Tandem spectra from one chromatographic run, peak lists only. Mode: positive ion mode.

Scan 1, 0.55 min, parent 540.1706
# abundant, above 40% of base peak
166.085 120.080
# less abundant, 10-40%
127.037 167.088
# low abundance, below 10%
149.058 121.082 131.048 317.082 168.093

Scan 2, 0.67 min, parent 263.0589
# abundant, above 40% of base peak
114.007 140.004
# less abundant, 10-40%
154.019 208.995 177.006 105.001 126.006 190.985 168.017 154.004 149.009 172.974 158.995 91.004

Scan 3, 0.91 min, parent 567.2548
# abundant, above 40% of base peak
188.069
# less abundant, 10-40%
205.095 189.073
# low abundance, below 10%
146.059 206.100 159.090

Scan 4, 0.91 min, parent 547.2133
# abundant, above 40% of base peak
188.069
# less abundant, 10-40%
205.095 189.073
# low abundance, below 10%
146.059 159.091 206.098 190.076

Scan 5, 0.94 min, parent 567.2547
# abundant, above 40% of base peak
188.069
# less abundant, 10-40%
205.096 189.072 146.059
# low abundance, below 10%
159.090 206.100

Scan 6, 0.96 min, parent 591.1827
# abundant, above 40% of base peak
188.069
# less abundant, 10-40%
205.096 189.073
# low abundance, below 10%
146.059 159.090 206.099

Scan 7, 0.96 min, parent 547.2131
# abundant, above 40% of base peak
188.069
# less abundant, 10-40%
205.095 189.071 146.059
# low abundance, below 10%
206.099 159.090 132.080 177.054 190.075 144.078

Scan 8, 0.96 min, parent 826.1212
# abundant, above 40% of base peak
622.028
# less abundant, 10-40%
188.069 623.031 205.096
# low abundance, below 10%
189.073 624.032 540.003

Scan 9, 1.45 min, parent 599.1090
# abundant, above 40% of base peak
177.053
# less abundant, 10-40%
145.029 287.042
# low abundance, below 10%
443.048 178.057 425.037 409.080 233.025 311.046

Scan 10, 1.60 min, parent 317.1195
# abundant, above 40% of base peak
317.119 105.033
# less abundant, 10-40%
203.050 155.066 185.042
# low abundance, below 10%
223.035 205.033 211.087 156.071 187.016 204.054

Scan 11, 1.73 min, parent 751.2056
# abundant, above 40% of base peak
365.120
# less abundant, 10-40%
409.074 366.122 177.054
# low abundance, below 10%
233.027 199.034 367.125 410.075

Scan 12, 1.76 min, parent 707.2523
# abundant, above 40% of base peak
365.120 317.120
# less abundant, 10-40%
318.124 366.126
# low abundance, below 10%
319.126 367.125 177.051 410.080

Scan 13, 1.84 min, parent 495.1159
# abundant, above 40% of base peak
177.053
# less abundant, 10-40%
145.026 178.057
# low abundance, below 10%
146.029 149.059 403.073 140.067 153.053

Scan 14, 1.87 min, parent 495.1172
# abundant, above 40% of base peak
177.053
# less abundant, 10-40%
145.028 178.057
# low abundance, below 10%
140.069 379.087 293.082 146.030 337.069

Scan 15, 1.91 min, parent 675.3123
# abundant, above 40% of base peak
231.111
# less abundant, 10-40%
158.095 214.084 232.115
# low abundance, below 10%
188.067 483.152

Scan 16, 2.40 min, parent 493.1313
# abundant, above 40% of base peak
493.131
# less abundant, 10-40%
331.101
# low abundance, below 10%
185.017 177.055

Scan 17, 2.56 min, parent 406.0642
# abundant, above 40% of base peak
177.053 145.027
# less abundant, 10-40%
233.025 199.035 178.058
# low abundance, below 10%
117.033 149.058 287.044 269.033 146.031 110.973 134.035 177.006 89.039

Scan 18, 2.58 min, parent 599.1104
# abundant, above 40% of base peak
177.053
# less abundant, 10-40%
145.028 443.050 178.056
# low abundance, below 10%
231.112 266.996 423.009 158.099 425.032 287.043 404.991 353.035

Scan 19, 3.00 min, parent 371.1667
# abundant, above 40% of base peak
371.168
# less abundant, 10-40%
137.058
# low abundance, below 10%
203.049 120.080 136.073 283.100 145.029 177.049 166.089 150.062 110.063

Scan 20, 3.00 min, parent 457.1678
# abundant, above 40% of base peak
457.168
# less abundant, 10-40%
367.135 385.146
# low abundance, below 10%
327.139 455.222 177.054 165.087 136.074

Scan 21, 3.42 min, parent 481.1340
# abundant, above 40% of base peak
185.115 273.071
# less abundant, 10-40%
120.081 230.080 127.041 150.089 153.016 110.069 301.059 195.023

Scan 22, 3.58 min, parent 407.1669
# abundant, above 40% of base peak
407.167
# low abundance, below 10%
191.083 129.066 165.090 196.143 197.125 135.117 110.069 137.093 120.080 109.101

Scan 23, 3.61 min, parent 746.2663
# abundant, above 40% of base peak
438.155
# less abundant, 10-40%
338.177 420.142 439.158 746.264 217.156 339.181 321.150 356.186
# low abundance, below 10%
357.192 340.180 218.162 249.129 440.161

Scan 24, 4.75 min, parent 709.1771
# abundant, above 40% of base peak
177.053
# less abundant, 10-40%
147.043 145.027 178.057
# low abundance, below 10%
148.047

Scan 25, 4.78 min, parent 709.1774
# abundant, above 40% of base peak
177.053
# less abundant, 10-40%
145.026 147.044 178.056
# low abundance, below 10%
148.046 146.032 179.056

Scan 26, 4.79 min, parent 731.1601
# abundant, above 40% of base peak
728.398 729.400 615.311
# less abundant, 10-40%
700.404 587.318 502.231 701.406 616.316 474.235
# low abundance, below 10%
405.176 177.052 588.320 282.143 475.241

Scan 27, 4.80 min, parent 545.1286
# abundant, above 40% of base peak
177.054
# less abundant, 10-40%
145.027 178.058
# low abundance, below 10%
166.049 149.059 117.032 369.080 146.031 384.178 383.678

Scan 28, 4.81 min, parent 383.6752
# abundant, above 40% of base peak
383.676 374.670
# less abundant, 10-40%
368.670 375.172 360.671
# low abundance, below 10%
313.133 369.676 107.048 326.161 369.171 304.132 354.673 370.178 375.672

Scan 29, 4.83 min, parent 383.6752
# abundant, above 40% of base peak
383.676 374.670
# less abundant, 10-40%
368.669 375.171 369.679 361.170 360.672
# low abundance, below 10%
304.130 313.136 369.173 298.129 107.048 326.157 239.103

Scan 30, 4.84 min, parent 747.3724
# abundant, above 40% of base peak
383.676 384.177
# less abundant, 10-40%
747.377 384.676
# low abundance, below 10%
732.372 722.386 733.372 374.667 177.052 375.172 385.667 361.106 720.368 723.392

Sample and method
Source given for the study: food metagenome
Mass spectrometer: maXis
Method: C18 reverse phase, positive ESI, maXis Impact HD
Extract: ethanol-water
Material: food
Study: GFOP - Food - Plate1-26;28
Tags: Food, Global FoodOmics, GFOP, Beverage
